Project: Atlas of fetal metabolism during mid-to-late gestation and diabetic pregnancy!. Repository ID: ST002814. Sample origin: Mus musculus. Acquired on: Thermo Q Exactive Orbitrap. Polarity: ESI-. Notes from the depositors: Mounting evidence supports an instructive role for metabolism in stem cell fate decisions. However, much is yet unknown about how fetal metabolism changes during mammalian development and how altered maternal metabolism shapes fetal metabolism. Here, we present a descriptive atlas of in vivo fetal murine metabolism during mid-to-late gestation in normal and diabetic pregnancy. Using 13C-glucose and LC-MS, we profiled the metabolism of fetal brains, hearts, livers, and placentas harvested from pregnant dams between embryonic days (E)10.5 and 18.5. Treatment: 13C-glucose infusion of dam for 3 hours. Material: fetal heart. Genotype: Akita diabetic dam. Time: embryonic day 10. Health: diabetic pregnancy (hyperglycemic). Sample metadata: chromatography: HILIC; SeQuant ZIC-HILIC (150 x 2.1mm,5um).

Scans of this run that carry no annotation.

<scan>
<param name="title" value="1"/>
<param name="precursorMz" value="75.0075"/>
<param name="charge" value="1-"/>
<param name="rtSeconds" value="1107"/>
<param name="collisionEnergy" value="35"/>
<peak_mz>54.4686 72.9917 75.0075</peak_mz>
<RelativeIntensity>1 6 100</RelativeIntensity>
</scan>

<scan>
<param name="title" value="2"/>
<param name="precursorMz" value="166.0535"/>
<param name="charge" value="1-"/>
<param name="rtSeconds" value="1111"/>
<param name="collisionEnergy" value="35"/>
<peak_mz>79.9560 80.9640 122.0322 166.0534</peak_mz>
<RelativeIntensity>35 3 1 100</RelativeIntensity>
</scan>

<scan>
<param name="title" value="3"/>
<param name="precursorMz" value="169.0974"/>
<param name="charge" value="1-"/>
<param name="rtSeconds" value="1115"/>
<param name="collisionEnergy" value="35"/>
<peak_mz>94.9919 111.1358 119.9621 125.0963 127.0135 169.0980</peak_mz>
<RelativeIntensity>16 7 7 18 8 100</RelativeIntensity>
</scan>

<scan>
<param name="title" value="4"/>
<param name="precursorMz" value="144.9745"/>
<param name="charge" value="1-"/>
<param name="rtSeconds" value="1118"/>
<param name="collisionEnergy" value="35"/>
<peak_mz>56.9945 60.9919 61.9434 68.9946 83.0491 99.0410 100.9845 101.0596</peak_mz>
<RelativeIntensity>100 13 4 4 7 6 20 7</RelativeIntensity>
</scan>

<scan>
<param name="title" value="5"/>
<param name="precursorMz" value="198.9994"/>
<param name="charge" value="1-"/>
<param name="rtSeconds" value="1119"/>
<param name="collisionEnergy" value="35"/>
<peak_mz>58.9926 68.9945 78.9579 90.9702 128.9957 130.9916 146.9865 154.9590 172.9763 180.9561</peak_mz>
<RelativeIntensity>20 25 2 4 100 2 13 10 2 2</RelativeIntensity>
</scan>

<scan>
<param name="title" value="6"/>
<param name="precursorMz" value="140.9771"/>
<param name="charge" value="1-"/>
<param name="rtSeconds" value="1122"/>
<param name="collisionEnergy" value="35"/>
<peak_mz>56.9943 60.9917 61.9933 74.9925 84.9351 117.0393 122.9665 134.9183 140.9764</peak_mz>
<RelativeIntensity>4 1 1 100 1 2 2 1 2</RelativeIntensity>
</scan>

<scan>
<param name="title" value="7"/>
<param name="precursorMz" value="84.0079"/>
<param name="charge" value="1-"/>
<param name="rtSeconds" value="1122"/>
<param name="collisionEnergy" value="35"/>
<peak_mz>54.3517 57.3262 68.8723 74.8814</peak_mz>
<RelativeIntensity>96 98 100 96</RelativeIntensity>
</scan>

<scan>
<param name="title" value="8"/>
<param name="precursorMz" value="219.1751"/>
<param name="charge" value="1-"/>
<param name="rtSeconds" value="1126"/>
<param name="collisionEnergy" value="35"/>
<peak_mz>219.0951 219.1392 219.1751 219.2202 219.2671</peak_mz>
<RelativeIntensity>1 1 100 1 1</RelativeIntensity>
</scan>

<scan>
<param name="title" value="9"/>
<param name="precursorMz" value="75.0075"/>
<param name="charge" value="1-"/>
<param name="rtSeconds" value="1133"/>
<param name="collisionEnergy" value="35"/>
<peak_mz>59.1204 72.9918 75.0075</peak_mz>
<RelativeIntensity>1 5 100</RelativeIntensity>
</scan>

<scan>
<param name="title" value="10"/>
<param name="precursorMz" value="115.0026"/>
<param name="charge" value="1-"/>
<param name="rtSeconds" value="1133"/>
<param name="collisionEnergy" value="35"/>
<peak_mz>59.0126 68.9944 71.0126 71.0488 74.9925 115.0025</peak_mz>
<RelativeIntensity>5 11 100 9 5 8</RelativeIntensity>
</scan>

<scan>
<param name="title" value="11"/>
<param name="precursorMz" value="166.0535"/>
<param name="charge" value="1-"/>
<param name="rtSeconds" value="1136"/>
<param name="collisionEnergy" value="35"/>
<peak_mz>79.9561 80.9639 122.0315 166.0534</peak_mz>
<RelativeIntensity>34 3 1 100</RelativeIntensity>
</scan>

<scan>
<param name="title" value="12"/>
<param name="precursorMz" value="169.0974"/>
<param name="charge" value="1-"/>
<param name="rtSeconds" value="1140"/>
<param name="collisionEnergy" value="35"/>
<peak_mz>79.1069 94.9921 125.0956 130.8945 169.0973</peak_mz>
<RelativeIntensity>5 10 14 5 100</RelativeIntensity>
</scan>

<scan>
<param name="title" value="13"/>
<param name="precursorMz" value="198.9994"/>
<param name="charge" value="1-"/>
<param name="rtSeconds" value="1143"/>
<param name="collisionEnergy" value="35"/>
<peak_mz>58.9926 68.9945 78.9577 90.9700 128.9957 146.9865 154.9589 156.9424 176.9414 180.9556</peak_mz>
<RelativeIntensity>20 28 2 3 100 15 10 2 1 2</RelativeIntensity>
</scan>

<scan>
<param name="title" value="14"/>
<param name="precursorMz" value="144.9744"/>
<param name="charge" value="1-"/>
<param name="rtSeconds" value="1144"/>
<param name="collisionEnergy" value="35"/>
<peak_mz>56.9945 57.9316 60.9918 99.0412 100.9844 101.0597 108.1367</peak_mz>
<RelativeIntensity>100 3 10 5 16 4 3</RelativeIntensity>
</scan>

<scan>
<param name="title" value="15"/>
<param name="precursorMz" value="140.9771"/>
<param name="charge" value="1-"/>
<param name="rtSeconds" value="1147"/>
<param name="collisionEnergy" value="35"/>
<peak_mz>56.9945 74.9925 117.0393 122.9663</peak_mz>
<RelativeIntensity>4 100 1 2</RelativeIntensity>
</scan>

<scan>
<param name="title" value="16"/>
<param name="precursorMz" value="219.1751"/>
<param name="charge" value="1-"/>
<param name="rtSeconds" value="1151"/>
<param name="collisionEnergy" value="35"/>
<peak_mz>219.0907 219.1317 219.1403 219.1751 219.2195 219.2494</peak_mz>
<RelativeIntensity>1 1 1 100 1 1</RelativeIntensity>
</scan>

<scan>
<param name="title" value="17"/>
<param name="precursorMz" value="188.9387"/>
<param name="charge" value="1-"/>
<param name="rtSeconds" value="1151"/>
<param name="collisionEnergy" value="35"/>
<peak_mz>56.9945 59.9840 74.9925 82.9738 99.0413 114.9636 143.1401 148.9610 162.9589 188.9385</peak_mz>
<RelativeIntensity>62 9 2 2 3 10 2 17 4 100</RelativeIntensity>
</scan>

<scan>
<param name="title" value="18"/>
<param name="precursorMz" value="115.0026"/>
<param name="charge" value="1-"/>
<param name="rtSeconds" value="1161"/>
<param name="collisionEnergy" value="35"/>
<peak_mz>59.0125 68.9944 71.0126 71.0488 71.9933 115.0026</peak_mz>
<RelativeIntensity>5 12 100 10 4 9</RelativeIntensity>
</scan>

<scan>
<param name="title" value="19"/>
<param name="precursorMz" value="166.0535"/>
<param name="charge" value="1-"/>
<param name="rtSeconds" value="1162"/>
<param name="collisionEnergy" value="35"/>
<peak_mz>79.9355 79.9560 80.9639 122.0318 166.0533</peak_mz>
<RelativeIntensity>1 34 2 1 100</RelativeIntensity>
</scan>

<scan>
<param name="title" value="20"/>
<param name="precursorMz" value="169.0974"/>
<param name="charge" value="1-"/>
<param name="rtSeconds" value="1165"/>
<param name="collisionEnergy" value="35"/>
<peak_mz>68.0682 116.0797 125.0960 169.0972</peak_mz>
<RelativeIntensity>5 6 16 100</RelativeIntensity>
</scan>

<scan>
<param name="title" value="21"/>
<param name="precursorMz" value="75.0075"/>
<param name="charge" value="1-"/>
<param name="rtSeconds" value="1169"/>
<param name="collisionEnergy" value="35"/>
<peak_mz>63.5508 66.0886 72.9918 75.0075</peak_mz>
<RelativeIntensity>2 2 7 100</RelativeIntensity>
</scan>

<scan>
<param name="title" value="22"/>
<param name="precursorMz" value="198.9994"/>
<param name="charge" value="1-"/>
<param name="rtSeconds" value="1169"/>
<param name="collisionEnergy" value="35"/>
<peak_mz>58.9926 68.9945 78.9575 90.9700 128.9957 130.9913 146.9865 154.9589 176.9415 180.9554</peak_mz>
<RelativeIntensity>23 26 3 4 100 3 14 14 2 3</RelativeIntensity>
</scan>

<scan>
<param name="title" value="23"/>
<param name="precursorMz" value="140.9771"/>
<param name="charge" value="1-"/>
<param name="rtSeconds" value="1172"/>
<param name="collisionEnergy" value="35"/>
<peak_mz>56.9946 60.9918 74.9925 117.0401 122.9666</peak_mz>
<RelativeIntensity>2 2 100 2 2</RelativeIntensity>
</scan>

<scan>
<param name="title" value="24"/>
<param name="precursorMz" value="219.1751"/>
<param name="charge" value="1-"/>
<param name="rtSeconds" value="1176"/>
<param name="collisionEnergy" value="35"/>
<peak_mz>219.0866 219.1391 219.1751 219.2205 219.2518</peak_mz>
<RelativeIntensity>1 1 100 1 1</RelativeIntensity>
</scan>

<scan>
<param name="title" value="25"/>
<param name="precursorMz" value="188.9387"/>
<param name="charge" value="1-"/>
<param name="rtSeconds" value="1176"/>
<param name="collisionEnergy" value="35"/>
<peak_mz>56.9945 59.9840 74.9929 83.0312 98.9252 99.0412 114.9638 148.9611 162.9591 188.9386</peak_mz>
<RelativeIntensity>63 10 3 2 2 4 11 21 5 100</RelativeIntensity>
</scan>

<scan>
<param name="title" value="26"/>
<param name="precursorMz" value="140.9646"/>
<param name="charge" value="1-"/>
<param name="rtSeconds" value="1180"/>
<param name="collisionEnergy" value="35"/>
<peak_mz>56.9945 62.9203 70.9995 74.9925 92.8906 117.0396 140.9642</peak_mz>
<RelativeIntensity>4 1 1 100 1 2 4</RelativeIntensity>
</scan>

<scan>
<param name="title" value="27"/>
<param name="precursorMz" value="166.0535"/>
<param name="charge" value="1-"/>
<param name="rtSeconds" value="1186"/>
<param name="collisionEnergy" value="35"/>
<peak_mz>79.9561 79.9761 80.9640 166.0535</peak_mz>
<RelativeIntensity>38 1 3 100</RelativeIntensity>
</scan>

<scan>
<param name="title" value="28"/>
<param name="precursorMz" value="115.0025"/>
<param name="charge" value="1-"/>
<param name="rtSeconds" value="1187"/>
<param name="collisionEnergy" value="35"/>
<peak_mz>59.0125 68.9943 71.0126 71.0489 74.9924 113.0190 115.0022</peak_mz>
<RelativeIntensity>6 13 100 12 6 5 12</RelativeIntensity>
</scan>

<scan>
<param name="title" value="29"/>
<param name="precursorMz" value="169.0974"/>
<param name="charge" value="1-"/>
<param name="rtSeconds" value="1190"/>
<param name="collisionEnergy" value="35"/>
<peak_mz>71.0121 94.9918 125.0962 142.0303 147.0232 150.9369 169.0974</peak_mz>
<RelativeIntensity>7 14 16 8 7 10 100</RelativeIntensity>
</scan>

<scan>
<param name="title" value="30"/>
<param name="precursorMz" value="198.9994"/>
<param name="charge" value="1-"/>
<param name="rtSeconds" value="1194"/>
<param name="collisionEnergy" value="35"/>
<peak_mz>58.9926 68.9945 78.9577 90.9701 128.9958 130.9916 146.9865 154.9589 176.9412 180.9554</peak_mz>
<RelativeIntensity>23 28 3 4 100 2 17 14 2 2</RelativeIntensity>
</scan>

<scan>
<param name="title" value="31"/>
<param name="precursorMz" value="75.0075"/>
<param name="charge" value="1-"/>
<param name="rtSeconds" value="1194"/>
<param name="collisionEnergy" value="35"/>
<peak_mz>50.5357 54.2511 68.6698 69.0493 72.9917 75.0075</peak_mz>
<RelativeIntensity>1 1 1 1 4 100</RelativeIntensity>
</scan>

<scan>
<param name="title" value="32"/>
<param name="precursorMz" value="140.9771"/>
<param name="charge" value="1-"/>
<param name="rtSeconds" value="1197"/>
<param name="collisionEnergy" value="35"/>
<peak_mz>56.9946 74.9925 85.0510 111.0089</peak_mz>
<RelativeIntensity>4 100 1 2</RelativeIntensity>
</scan>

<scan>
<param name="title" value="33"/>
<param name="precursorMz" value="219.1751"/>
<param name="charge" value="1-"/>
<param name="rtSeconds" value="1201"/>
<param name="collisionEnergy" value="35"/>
<peak_mz>219.0895 219.1751 219.2119 219.2170 219.2457 219.2696</peak_mz>
<RelativeIntensity>1 100 1 1 1 1</RelativeIntensity>
</scan>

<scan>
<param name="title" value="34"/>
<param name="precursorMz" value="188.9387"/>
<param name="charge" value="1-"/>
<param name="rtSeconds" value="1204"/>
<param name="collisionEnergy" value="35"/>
<peak_mz>56.9946 59.9839 63.9573 74.9925 79.9100 99.0412 114.9638 148.9610 162.9588 188.9386</peak_mz>
<RelativeIntensity>63 8 2 4 2 4 13 25 6 100</RelativeIntensity>
</scan>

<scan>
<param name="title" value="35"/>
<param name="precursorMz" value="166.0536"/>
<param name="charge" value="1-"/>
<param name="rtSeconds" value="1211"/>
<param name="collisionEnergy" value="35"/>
<peak_mz>79.9561 80.9640 166.0534</peak_mz>
<RelativeIntensity>33 3 100</RelativeIntensity>
</scan>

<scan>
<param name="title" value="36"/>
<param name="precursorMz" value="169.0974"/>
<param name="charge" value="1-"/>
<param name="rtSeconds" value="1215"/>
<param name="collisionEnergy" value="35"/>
<peak_mz>57.0330 94.9917 125.0959 150.9362 169.0974</peak_mz>
<RelativeIntensity>6 25 8 10 100</RelativeIntensity>
</scan>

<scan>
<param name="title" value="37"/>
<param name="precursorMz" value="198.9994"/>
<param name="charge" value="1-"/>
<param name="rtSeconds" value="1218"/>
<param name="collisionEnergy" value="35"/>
<peak_mz>58.9926 68.9945 78.9578 90.9703 128.9958 130.9913 146.9865 154.9590 172.9761 180.9561</peak_mz>
<RelativeIntensity>19 29 3 5 100 2 16 15 2 2</RelativeIntensity>
</scan>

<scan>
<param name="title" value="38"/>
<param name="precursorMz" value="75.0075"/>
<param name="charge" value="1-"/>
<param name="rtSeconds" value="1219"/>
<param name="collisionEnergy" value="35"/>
<peak_mz>66.0636 72.9918 73.0282 75.0075</peak_mz>
<RelativeIntensity>2 5 1 100</RelativeIntensity>
</scan>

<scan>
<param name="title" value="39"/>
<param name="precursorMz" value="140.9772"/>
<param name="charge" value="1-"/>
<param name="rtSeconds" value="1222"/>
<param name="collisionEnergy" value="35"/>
<peak_mz>56.9946 60.9921 74.9925 114.1257 117.0397</peak_mz>
<RelativeIntensity>4 2 100 1 3</RelativeIntensity>
</scan>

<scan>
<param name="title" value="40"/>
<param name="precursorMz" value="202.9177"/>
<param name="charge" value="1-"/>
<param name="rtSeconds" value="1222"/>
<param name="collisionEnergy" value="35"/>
<peak_mz>56.9945 59.9839 72.9685 84.1208 107.0177 114.9641 120.9711 122.0643 133.1633 183.0626</peak_mz>
<RelativeIntensity>100 9 10 9 10 22 60 11 9 10</RelativeIntensity>
</scan>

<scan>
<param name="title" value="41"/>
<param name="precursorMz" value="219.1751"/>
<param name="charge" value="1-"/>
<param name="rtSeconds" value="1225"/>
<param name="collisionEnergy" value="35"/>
<peak_mz>219.0761 219.0976 219.1321 219.1751 219.2091 219.2207 219.2640</peak_mz>
<RelativeIntensity>1 1 1 100 1 1 1</RelativeIntensity>
</scan>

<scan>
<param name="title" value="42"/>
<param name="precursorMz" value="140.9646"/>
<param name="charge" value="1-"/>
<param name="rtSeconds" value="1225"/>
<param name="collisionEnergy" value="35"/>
<peak_mz>56.9944 60.9917 66.9947 74.9925 119.0703 140.9644</peak_mz>
<RelativeIntensity>4 2 1 100 2 2</RelativeIntensity>
</scan>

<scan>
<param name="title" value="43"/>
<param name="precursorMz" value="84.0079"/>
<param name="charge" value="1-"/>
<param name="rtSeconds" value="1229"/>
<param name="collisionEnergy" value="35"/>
<peak_mz>70.5066 73.2739 77.1164</peak_mz>
<RelativeIntensity>89 89 100</RelativeIntensity>
</scan>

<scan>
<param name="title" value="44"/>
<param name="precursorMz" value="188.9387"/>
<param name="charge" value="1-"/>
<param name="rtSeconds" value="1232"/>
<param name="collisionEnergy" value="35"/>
<peak_mz>56.9946 59.9840 74.9924 99.0414 101.0655 114.9637 116.1286 148.9608 162.9594 188.9386</peak_mz>
<RelativeIntensity>75 12 3 4 3 9 3 25 4 100</RelativeIntensity>
</scan>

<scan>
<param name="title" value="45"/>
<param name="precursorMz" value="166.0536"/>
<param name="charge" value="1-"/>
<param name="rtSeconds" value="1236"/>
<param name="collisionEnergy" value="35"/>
<peak_mz>79.9355 79.9561 80.9639 122.0319 166.0534</peak_mz>
<RelativeIntensity>1 33 3 1 100</RelativeIntensity>
</scan>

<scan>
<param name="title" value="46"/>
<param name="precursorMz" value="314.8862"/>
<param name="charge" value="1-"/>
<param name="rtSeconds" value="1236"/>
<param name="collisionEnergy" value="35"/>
<peak_mz>67.9448 78.9574 103.9734 104.8595 117.9596 120.0277 274.8932 296.8750 314.8840</peak_mz>
<RelativeIntensity>4 5 5 5 5 6 7 100 68</RelativeIntensity>
</scan>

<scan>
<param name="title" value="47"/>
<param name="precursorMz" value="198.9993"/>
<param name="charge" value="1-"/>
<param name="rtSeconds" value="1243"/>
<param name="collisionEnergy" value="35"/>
<peak_mz>58.9926 68.9945 78.9576 90.9700 128.9957 129.0372 130.9913 146.9864 154.9589 156.9416</peak_mz>
<RelativeIntensity>23 28 2 5 100 2 2 14 15 2</RelativeIntensity>
</scan>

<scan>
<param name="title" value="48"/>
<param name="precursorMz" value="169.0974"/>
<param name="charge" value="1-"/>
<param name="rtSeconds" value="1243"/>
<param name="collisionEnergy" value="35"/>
<peak_mz>55.9164 71.0127 81.0478 83.8688 94.9921 125.0958 150.9376 169.0973</peak_mz>
<RelativeIntensity>6 9 7 7 19 16 13 100</RelativeIntensity>
</scan>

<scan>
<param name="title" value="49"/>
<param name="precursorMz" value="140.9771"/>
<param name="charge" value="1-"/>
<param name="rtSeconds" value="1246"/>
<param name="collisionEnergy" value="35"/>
<peak_mz>56.9944 62.9600 69.0337 74.9925 77.0869 96.9870 117.0396</peak_mz>
<RelativeIntensity>4 1 1 100 1 2 3</RelativeIntensity>
</scan>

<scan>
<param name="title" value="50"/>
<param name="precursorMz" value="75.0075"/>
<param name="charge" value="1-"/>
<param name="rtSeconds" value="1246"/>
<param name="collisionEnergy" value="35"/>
<peak_mz>53.7537 59.2434 63.1328 63.9920 72.9918 75.0075</peak_mz>
<RelativeIntensity>1 2 2 2 5 100</RelativeIntensity>
</scan>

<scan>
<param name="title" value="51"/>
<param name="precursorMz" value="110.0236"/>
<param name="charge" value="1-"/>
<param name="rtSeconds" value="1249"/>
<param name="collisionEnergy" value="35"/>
<peak_mz>53.3105 57.4919</peak_mz>
<RelativeIntensity>81 100</RelativeIntensity>
</scan>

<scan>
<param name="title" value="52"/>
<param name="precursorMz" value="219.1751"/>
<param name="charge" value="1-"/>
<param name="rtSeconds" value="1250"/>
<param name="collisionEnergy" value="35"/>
<peak_mz>219.0904 219.1752 219.2176 219.2726</peak_mz>
<RelativeIntensity>1 100 1 1</RelativeIntensity>
</scan>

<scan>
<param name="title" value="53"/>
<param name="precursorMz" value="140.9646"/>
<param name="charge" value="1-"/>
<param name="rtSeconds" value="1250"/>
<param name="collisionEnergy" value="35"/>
<peak_mz>53.0097 56.9945 74.9925 89.0091 117.0399 140.9643</peak_mz>
<RelativeIntensity>1 3 100 1 2 3</RelativeIntensity>
</scan>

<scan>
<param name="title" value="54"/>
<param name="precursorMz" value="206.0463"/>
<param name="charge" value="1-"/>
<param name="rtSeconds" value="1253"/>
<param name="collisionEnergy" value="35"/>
<peak_mz>79.9561 94.1023 166.0534 169.8536</peak_mz>
<RelativeIntensity>7 2 100 2</RelativeIntensity>
</scan>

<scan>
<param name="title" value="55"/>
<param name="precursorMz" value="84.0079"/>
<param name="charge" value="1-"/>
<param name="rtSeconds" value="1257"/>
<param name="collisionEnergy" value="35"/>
<peak_mz>56.2590 67.0600 72.6765</peak_mz>
<RelativeIntensity>83 92 100</RelativeIntensity>
</scan>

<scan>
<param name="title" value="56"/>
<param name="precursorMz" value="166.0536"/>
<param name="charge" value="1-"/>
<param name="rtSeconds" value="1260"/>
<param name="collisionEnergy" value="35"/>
<peak_mz>79.9561 79.9762 80.9639 122.0319 166.0534</peak_mz>
<RelativeIntensity>36 1 3 1 100</RelativeIntensity>
</scan>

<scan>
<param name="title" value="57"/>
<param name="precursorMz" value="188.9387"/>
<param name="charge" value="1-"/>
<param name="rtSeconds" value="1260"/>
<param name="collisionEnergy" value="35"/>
<peak_mz>56.9945 59.9839 111.1229 114.9638 148.9610 162.9600 188.9387</peak_mz>
<RelativeIntensity>60 12 2 11 28 4 100</RelativeIntensity>
</scan>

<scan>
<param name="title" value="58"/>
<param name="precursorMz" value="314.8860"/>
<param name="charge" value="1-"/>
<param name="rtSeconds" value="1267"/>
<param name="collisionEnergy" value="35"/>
<peak_mz>122.8940 274.1002 274.8949 288.9034 296.8750 314.8850</peak_mz>
<RelativeIntensity>8 8 16 9 99 100</RelativeIntensity>
</scan>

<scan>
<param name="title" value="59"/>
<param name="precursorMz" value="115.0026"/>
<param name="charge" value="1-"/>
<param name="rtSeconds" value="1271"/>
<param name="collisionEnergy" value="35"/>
<peak_mz>59.0125 64.9564 68.9944 71.0126 71.0490 74.9926 115.0023</peak_mz>
<RelativeIntensity>5 4 16 100 7 7 9</RelativeIntensity>
</scan>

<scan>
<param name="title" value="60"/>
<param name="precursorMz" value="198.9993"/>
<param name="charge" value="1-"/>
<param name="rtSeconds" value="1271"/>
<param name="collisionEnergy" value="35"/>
<peak_mz>58.9926 68.9945 78.9576 90.9701 128.9958 130.9917 146.9866 154.9589 156.9419 180.9411</peak_mz>
<RelativeIntensity>19 30 4 5 100 2 15 14 2 2</RelativeIntensity>
</scan>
